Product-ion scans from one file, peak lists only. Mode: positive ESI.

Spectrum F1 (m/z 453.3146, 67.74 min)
```
  44.0493|3
  53.0384|2
  61.0401|67
  81.0694|4
  85.0646|2
  86.1031|2
  95.0835|3
  107.0833|2
  119.0825|2
  135.1154|4
  136.1198|3
  195.1375|2
  221.1518|4
  229.1912|3
  247.1681|4
  249.1847|3
  279.1714|2
  301.1092|2
  311.2559|7
  312.2595|20
  321.2532|4
  339.2667|12
  357.2782|100
  358.2792|5
  371.2874|2
  435.2558|3
  453.3092|9
```

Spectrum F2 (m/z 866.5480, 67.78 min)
```
  44.0134|2
  199.0196|4
  230.0965|3
  335.2195|3
  341.2429|5
  415.2809|43
  416.2842|69
  417.2846|7
  441.2793|2
  442.2718|3
  473.1908|3
  473.2475|77
  473.3262|2
  474.2527|100
  474.3216|4
  475.2541|16
  551.1833|4
  605.1660|3
  669.6771|4
  716.3572|3
  739.3246|6
  821.0935|3
  834.5180|5
  835.4937|3
  866.5470|24
```

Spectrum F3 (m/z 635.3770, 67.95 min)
```
  123.0800|6
  237.1808|4
  278.9188|3
  313.2097|4
  319.2215|7
  337.1147|2
  353.0299|7
  360.8008|2
  369.9828|3
  391.0364|4
  391.1330|4
  442.1922|4
  456.1762|2
  458.3030|3
  459.3415|77
  460.3451|4
  501.3436|2
  526.2408|3
  589.2424|10
  590.2509|2
  590.2761|2
  591.2498|2
  610.1149|2
  617.3465|2
  632.7942|2
  635.3754|100
```

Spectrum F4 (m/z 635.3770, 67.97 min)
```
  81.0681|4
  110.0686|4
  135.0775|2
  157.0813|11
  184.0701|8
  186.1222|7
  257.2246|4
  291.1081|9
  319.2232|3
  335.1085|3
  337.1107|4
  340.8789|5
  351.1289|6
  369.2783|3
  403.2800|7
  404.3503|2
  428.2347|4
  430.1963|3
  459.3421|100
  460.3394|10
  489.3202|7
  519.3162|2
  543.2371|4
  563.0418|4
  589.2443|11
  590.2265|7
  603.2054|3
  608.1437|2
  617.3020|2
  635.3756|94
```

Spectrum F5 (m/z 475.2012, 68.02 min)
```
  85.0299|4
  107.0846|3
  138.1243|2
  149.9978|3
  205.9291|3
  262.2514|6
  264.2661|4
  307.1855|2
  394.3153|2
  396.1369|3
  398.1518|5
  399.1403|8
  414.1424|4
  416.1630|100
  417.1642|5
  458.3309|3
```

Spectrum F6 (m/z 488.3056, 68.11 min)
```
  46.0657|1
  53.0389|2
  83.0845|2
  86.0957|1
  90.9753|2
  100.1123|1
  104.1023|2
  117.0296|1
  123.1181|2
  135.1112|2
  155.1054|1
  162.0310|2
  184.0788|1
  195.1692|1
  205.0088|1
  213.1482|1
  275.1829|1
  279.2251|1
  312.2493|2
  319.2058|1
  328.2032|1
  373.7998|1
  386.2174|1
  406.3064|2
  408.2817|1
  421.0495|1
  424.0663|1
  426.3062|7
  427.3105|1
  432.2275|1
  443.3158|3
  444.3146|34
  445.3232|1
  453.3386|1
  471.3111|1
  488.3047|100
```

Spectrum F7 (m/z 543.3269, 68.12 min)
```
  86.0956|11
  91.0522|3
  100.1118|3
  104.1059|33
  105.1093|24
  106.1119|4
  167.1396|6
  177.0270|4
  184.0727|100
  185.0749|28
  199.1921|3
  235.0152|3
  272.0640|16
  273.0680|8
  284.1050|6
  298.2741|4
  303.1580|8
  303.8742|6
  311.1042|5
  321.1663|12
  323.1800|3
  335.2562|4
  335.2902|3
  367.3109|4
  409.2370|6
  419.3105|4
  423.2570|4
  424.0616|3
  463.3008|5
  472.3354|4
  481.2245|6
  483.2358|9
  484.2372|24
  485.2527|5
  525.3101|3
  543.3244|60
```

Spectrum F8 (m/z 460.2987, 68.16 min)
```
  43.0541|2
  58.0295|4
  81.0703|3
  83.0852|3
  86.0972|4
  95.0842|2
  104.1064|6
  105.0692|3
  109.0996|4
  111.1183|6
  131.0861|2
  133.1019|2
  135.1178|2
  146.8927|4
  146.9815|21
  156.0097|3
  157.1191|2
  165.0888|22
  166.0934|22
  184.0733|3
  190.1239|3
  206.0537|100
  207.0583|3
  218.0379|2
  264.2666|3
  290.1861|7
  291.1843|10
  294.0169|3
  307.2027|2
  317.2842|2
  348.2549|3
  360.0499|2
  392.1756|2
  401.2036|16
  428.1860|4
  442.3010|5
```

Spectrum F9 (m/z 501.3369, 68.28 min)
```
  44.0498|5
  57.0331|5
  79.0561|5
  86.0951|12
  94.0734|4
  96.0897|5
  110.1043|3
  117.0677|2
  133.0996|3
  150.0639|3
  178.1653|4
  179.0370|3
  179.0653|4
  190.1651|5
  203.1766|4
  216.0891|3
  219.0959|3
  279.1493|3
  306.2195|3
  307.0826|8
  336.2586|2
  345.2382|2
  360.2517|4
  403.2957|4
  439.2145|2
  443.2114|3
  443.2531|3
  457.2186|4
  458.2287|3
  465.3351|7
  483.3419|100
  484.3466|13
  499.1773|4
```

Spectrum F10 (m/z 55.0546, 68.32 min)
```
  54.9367|100
  54.9455|70
  55.0115|81
```

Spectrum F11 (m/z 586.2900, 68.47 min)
```
  83.0821|5
  104.1067|100
  105.1087|4
  149.1108|6
  150.1069|3
  173.1303|2
  184.0680|5
  206.0545|3
  221.1299|3
  233.9964|4
  235.1434|4
  237.9879|3
  243.0027|4
  246.0469|10
  284.0631|11
  300.2119|6
  301.1944|4
  302.0750|9
  397.1496|3
  431.8574|5
  435.6631|5
  443.3181|2
  450.2906|3
  483.1855|6
  507.2269|5
  510.2406|3
  527.2250|2
  530.2593|43
  531.2680|7
  535.7207|5
  542.3253|4
  566.2763|10
  568.3196|10
  569.2815|5
  575.2280|4
  586.2866|30
```

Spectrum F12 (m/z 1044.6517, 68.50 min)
```
  104.1067|10
  505.2287|3
  540.3097|5
  542.3201|4
  543.3204|3
  544.3317|2
  564.3041|100
  564.6896|3
  565.3085|17
  585.2311|3
  598.7519|3
  937.4989|3
```

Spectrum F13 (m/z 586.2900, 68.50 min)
```
  104.1069|100
  128.1042|4
  206.0567|6
  220.9543|5
  222.0878|6
  225.0392|3
  228.0720|3
  246.0460|28
  253.1329|3
  262.0707|4
  284.0589|19
  298.1263|2
  299.1228|3
  301.1084|3
  302.0724|12
  315.0552|2
  319.0507|6
  378.9781|3
  392.1938|6
  409.2793|5
  411.2516|6
  481.2241|3
  507.1991|3
  508.0911|3
  509.2739|4
  512.1852|2
  518.3093|3
  527.2598|5
  528.3120|3
  530.2599|51
  531.2654|8
  534.6924|2
  566.2958|13
  568.3217|6
  569.3458|4
  576.3005|3
```

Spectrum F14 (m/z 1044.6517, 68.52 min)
```
  104.1060|11
  505.2252|3
  518.3232|3
  540.3111|2
  542.3185|3
  543.3238|6
  544.3279|4
  564.3045|100
  565.3075|11
  566.3115|3
```

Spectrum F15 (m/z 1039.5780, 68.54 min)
```
  64.9758|4
  86.0952|2
  104.1069|21
  505.2273|3
  518.3270|3
  533.3376|3
  534.3118|3
  540.3051|100
  541.3062|11
  542.3221|4
  564.3041|86
  565.3112|8
  667.3368|3
  869.7475|3
  879.4330|2
  955.6381|5
  957.8856|2
  963.7584|2
  973.3715|5
  1017.8658|3
  1032.5305|3
  1039.5885|6
```

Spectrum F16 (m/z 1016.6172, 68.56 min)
```
  104.1058|12
  477.3205|2
  494.3168|2
  505.2307|4
  516.3046|3
  517.3055|3
  518.3233|22
  522.2526|3
  524.3215|2
  534.3105|4
  540.3051|9
  541.3109|6
  542.3225|34
  564.3047|100
  565.3085|13
  574.2572|2
  769.8217|2
  799.6346|5
  1016.6252|3
```

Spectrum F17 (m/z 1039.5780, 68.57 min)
```
  104.1071|28
  119.0816|4
  215.1405|3
  293.1547|8
  433.8106|4
  481.2302|11
  496.0114|2
  534.3050|16
  535.3096|4
  540.3047|100
  541.3010|11
  542.3226|9
  544.3177|2
  564.3029|81
  565.3069|9
  601.2545|2
  698.1753|2
  795.0817|2
  835.6572|2
  849.4655|3
  864.6211|3
  871.8818|5
  958.4355|4
  961.7676|5
  978.5120|3
  987.9834|2
  1021.7073|9
  1031.2563|6
  1035.4753|3
  1039.5682|6
```

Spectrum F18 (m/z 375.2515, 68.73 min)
```
  43.0543|71
  47.0685|78
  56.9406|43
  62.0588|71
  81.0693|86
  86.0956|96
  87.0450|48
  93.0714|69
  95.0870|88
  99.0826|57
  100.1106|43
  121.1014|39
  123.1150|69
  132.0465|66
  145.0970|56
  146.1042|47
  149.1301|64
  169.1015|97
  171.0306|57
  175.1095|50
  197.1308|50
  209.1330|87
  231.1318|51
  271.1722|80
  280.2188|100
  283.1635|52
  283.2577|65
  284.2636|73
  287.2017|48
  289.2101|72
  305.2790|46
  310.8932|65
  321.1583|58
  339.2259|44
  339.2702|48
  357.2421|55
```

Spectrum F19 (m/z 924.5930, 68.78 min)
```
  104.1067|13
  270.0177|3
  356.9931|2
  457.2316|3
  458.2259|2
  494.3324|2
  504.3064|3
  516.3035|100
  516.3903|2
  517.3079|17
  518.2996|4
  780.9966|3
  840.4620|2
```

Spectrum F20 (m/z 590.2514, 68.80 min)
```
  59.0740|21
  86.0970|11
  104.1053|23
  176.1083|8
  184.0711|11
  235.0754|11
  237.2166|14
  247.9490|7
  248.9500|14
  276.9923|9
  277.0159|8
  278.0154|13
  278.9976|13
  293.9530|7
  294.9542|10
  307.0264|74
  308.0283|67
  353.0292|12
  354.0313|36
  355.0414|10
  389.2651|11
  391.0746|16
  409.2552|7
  445.1552|8
  488.2169|30
  510.3282|10
  517.2022|12
  517.2242|8
  531.1882|8
  534.2140|14
  543.2486|9
  544.2424|33
  545.2441|13
  551.2293|10
  580.2673|19
  590.2469|100
```

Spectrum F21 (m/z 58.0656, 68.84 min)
```
  41.0268|23
  42.0352|34
  43.0424|100
  56.0492|43
  58.0654|100
```

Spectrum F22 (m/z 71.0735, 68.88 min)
```
  41.0269|27
  42.0347|79
  53.9386|12
  55.9356|30
  56.0498|100
```

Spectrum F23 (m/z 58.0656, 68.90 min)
```
  41.0398|13
  42.0345|100
  43.0422|19
  58.0654|33
```

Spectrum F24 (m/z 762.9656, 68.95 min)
```
  86.0947|5
  87.0778|3
  100.1110|2
  104.1067|49
  278.0364|4
  348.3034|3
  389.2638|3
  457.2332|16
  458.2309|8
  494.3265|7
  513.7990|2
  516.3046|100
  517.3049|23
  544.5347|3
  717.1055|2
  724.5073|4
```

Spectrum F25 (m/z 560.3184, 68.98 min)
```
  55.0687|6
  104.1059|22
  110.0593|6
  124.9976|6
  148.1134|100
  153.9980|11
  170.0953|7
  184.0693|5
  185.0750|5
  186.9234|6
  205.9963|4
  206.0532|4
  237.9930|6
  247.0105|4
  247.0717|6
  258.1086|7
  287.2383|10
  303.1526|4
  309.0551|4
  319.0688|4
  349.3064|7
  371.2547|7
  385.2904|5
  398.1412|5
  404.1702|11
  434.2820|4
  485.2082|12
  485.2480|7
  501.2359|35
  502.2502|5
  510.2321|4
  511.3102|5
  514.2339|4
  516.2964|4
  542.3246|7
  543.3361|6
```

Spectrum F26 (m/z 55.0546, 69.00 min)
```
  51.0230|100
  51.0570|3
```

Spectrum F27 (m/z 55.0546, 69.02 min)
```
  53.9386|7
  54.9391|23
  55.0057|100
  55.0345|5
```

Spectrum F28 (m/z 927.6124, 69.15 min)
```
  104.1067|28
  177.0866|5
  326.1269|4
  457.2300|7
  458.2296|4
  494.3239|4
  516.2026|2
  516.3048|100
  517.1198|2
  517.3101|60
  517.4486|2
  518.3129|4
  519.3102|4
  778.4229|3
  778.9326|4
  837.5892|4
  859.3500|4
  864.0959|3
  875.5051|2
```

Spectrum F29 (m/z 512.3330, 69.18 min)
```
  62.0598|3
  81.0686|3
  83.0849|2
  86.0968|4
  104.1068|100
  179.1020|3
  184.0722|14
  191.0995|2
  222.0182|3
  311.2578|3
  335.2846|4
  336.2957|5
  358.1664|3
  469.1477|3
  473.1959|4
  476.2412|3
  476.3080|10
  483.7578|8
  494.3128|2
  512.3312|23
```

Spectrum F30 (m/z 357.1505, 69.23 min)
```
  69.0703|17
  71.0850|18
  72.0811|11
  81.0541|12
  109.1005|14
  115.1121|15
  120.9745|17
  131.0845|11
  133.9805|23
  134.9839|10
  137.0026|15
  161.0054|11
  163.0188|16
  167.9851|29
  175.0205|23
  175.9927|15
  185.0038|15
  199.0220|22
  203.0500|17
  225.0321|28
  227.0516|11
  229.0640|15
  237.0334|13
  239.0471|15
  240.1000|11
  241.1035|13
  246.0314|12
  251.1085|12
  253.0666|22
  265.0651|17
  279.0763|16
  281.0914|12
  307.1162|11
  309.1273|16
  355.1336|29
  357.1490|100
```

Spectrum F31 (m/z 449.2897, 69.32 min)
```
  55.0542|5
  60.0807|4
  71.0850|11
  79.0531|4
  90.9762|6
  94.0741|6
  173.1300|5
  189.1214|4
  190.1624|5
  207.9873|4
  227.1215|7
  257.1533|5
  273.1751|5
  279.1501|4
  281.1744|4
  289.1732|7
  291.1864|8
  315.2278|7
  333.4009|4
  335.2203|7
  335.2376|5
  342.2514|4
  367.2947|4
  369.2813|8
  381.1907|4
  389.3254|6
  395.2878|6
  396.7596|6
  397.2644|7
  399.2577|6
  404.3210|5
  405.2972|11
  410.1808|8
  413.2575|4
  413.3351|4
  449.2900|100
```

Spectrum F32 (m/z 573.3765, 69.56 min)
```
  46.0641|3
  90.0619|4
  104.1055|9
  154.8915|3
  161.1316|3
  162.1289|5
  211.1098|1
  213.1265|4
  245.1352|2
  333.0877|2
  335.0344|2
  349.0272|3
  363.1293|5
  363.2079|3
  395.2477|2
  396.1458|3
  397.2729|3
  432.2338|2
  436.0894|2
  437.8572|2
  442.2347|3
  453.2953|3
  468.2314|2
  471.1439|1
  472.1501|2
  494.2228|2
  505.3088|4
  509.2090|1
  514.3195|2
  515.2567|2
  516.2993|11
  524.2498|2
  524.2882|1
  537.2324|2
  555.3696|2
  573.3717|100
```

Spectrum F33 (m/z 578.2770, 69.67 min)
```
  82.0608|2
  86.0955|4
  89.0598|2
  104.1066|100
  155.0099|3
  156.0756|2
  184.0681|6
  322.1488|2
  363.1047|3
  413.1717|3
  417.1793|3
  429.1671|6
  473.1925|5
  475.1591|3
  476.2455|12
  491.1948|3
  495.3215|2
  519.2419|3
  522.2200|2
  532.2684|17
  561.1765|2
  578.2741|48
```

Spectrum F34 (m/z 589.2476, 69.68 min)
```
  104.1042|5
  128.1017|5
  184.0689|11
  235.0028|17
  247.9515|8
  249.0002|4
  277.0109|15
  278.9928|39
  293.1327|8
  293.9541|5
  305.1584|9
  305.9618|4
  306.9674|6
  307.0251|98
  322.0128|11
  352.0299|5
  353.0334|38
  354.0169|6
  388.1461|5
  403.1206|5
  411.0770|7
  428.1382|16
  430.1340|5
  433.1250|6
  441.1290|5
  476.3006|6
  487.2129|36
  488.2164|11
  515.2397|8
  516.2097|10
  533.2128|19
  543.2387|44
  552.9286|6
  566.2620|6
  579.2540|5
  589.2435|100
```

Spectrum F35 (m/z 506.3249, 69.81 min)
```
  56.0620|3
  68.0561|4
  69.0691|5
  71.0478|3
  71.0725|2
  81.0698|3
  83.0864|2
  86.0970|4
  104.1068|100
  105.1094|3
  116.1069|3
  124.9991|3
  146.9799|3
  165.0927|2
  183.0613|3
  184.0726|96
  185.0753|3
  200.1606|3
  222.1600|3
  244.9290|2
  246.0310|2
  258.1111|8
  280.1127|2
  299.2267|3
  312.2598|3
  315.0638|4
  320.2635|2
  360.0489|3
  406.2231|3
  447.2326|6
  460.1681|3
  476.7685|4
  488.3093|14
  489.3197|5
  489.3587|2
  506.3284|74
```

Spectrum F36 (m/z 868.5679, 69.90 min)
```
  104.1053|17
  105.1094|4
  146.9829|15
  174.1362|3
  184.0742|23
  251.9118|4
  337.2720|3
  483.2475|2
  484.2414|4
  485.2502|2
  488.9207|7
  502.3185|6
  504.2937|3
  520.3342|19
  521.3380|4
  542.3195|100
  542.9451|3
  543.3289|14
  544.9438|8
  678.7866|7
  696.8104|5
  713.7896|4
  780.3904|2
  803.4941|2
  815.9378|2
  838.2639|3
  857.2353|2
  861.4023|4
```

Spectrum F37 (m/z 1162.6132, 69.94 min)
```
  87.0979|3
  146.9789|2
  520.3309|3
  542.3182|100
  542.6188|2
  543.3244|13
  1089.0699|4
  1116.5646|3
  1117.5309|2
```

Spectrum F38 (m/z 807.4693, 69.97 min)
```
  86.0948|5
  104.1070|53
  184.0727|93
  185.0771|9
  502.3245|8
  520.3367|100
  521.3430|32
  522.3406|5
  574.2573|4
  677.3526|15
  678.3600|4
  697.2372|3
  807.4651|11
```

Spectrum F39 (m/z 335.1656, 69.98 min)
```
  67.0527|6
  81.0709|12
  83.0862|7
  95.0865|18
  98.9829|14
  109.0301|5
  109.0969|13
  116.9654|7
  122.9879|23
  146.9889|9
  149.0021|12
  162.0128|22
  163.1110|22
  163.9887|17
  165.0367|11
  168.9925|22
  178.0523|7
  193.0306|6
  202.0379|15
  213.0484|6
  217.0671|7
  223.0429|13
  226.0655|11
  229.0640|29
  237.0548|16
  262.0664|11
  281.0819|7
  283.1162|16
  285.1281|15
  287.0721|22
  293.1027|20
  299.2252|15
  331.1308|22
  331.7754|7
  333.1485|92
  335.1655|100
```

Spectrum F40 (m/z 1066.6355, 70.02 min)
```
  60.0809|2
  86.0940|1
  104.1059|4
  105.1082|2
  166.0586|2
  184.0736|4
  198.0873|2
  280.0039|2
  482.3216|2
  494.3252|2
  500.2699|2
  504.3075|2
  505.3036|1
  506.3093|1
  520.2565|2
  520.3350|21
  521.3459|4
  542.3157|10
  543.3157|1
  544.3239|2
  546.3530|3
  574.2541|2
  587.3379|2
  687.4128|1
  697.2474|2
  898.9999|1
  1034.0933|3
  1037.5608|1
  1039.6718|13
  1040.6698|7
  1041.6821|2
  1044.5070|1
  1048.6616|6
  1049.6643|2
  1061.6592|1
  1066.6292|100
```

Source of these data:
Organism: Homo sapiens
MS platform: 6545 Q-TOF LC/MS
Title: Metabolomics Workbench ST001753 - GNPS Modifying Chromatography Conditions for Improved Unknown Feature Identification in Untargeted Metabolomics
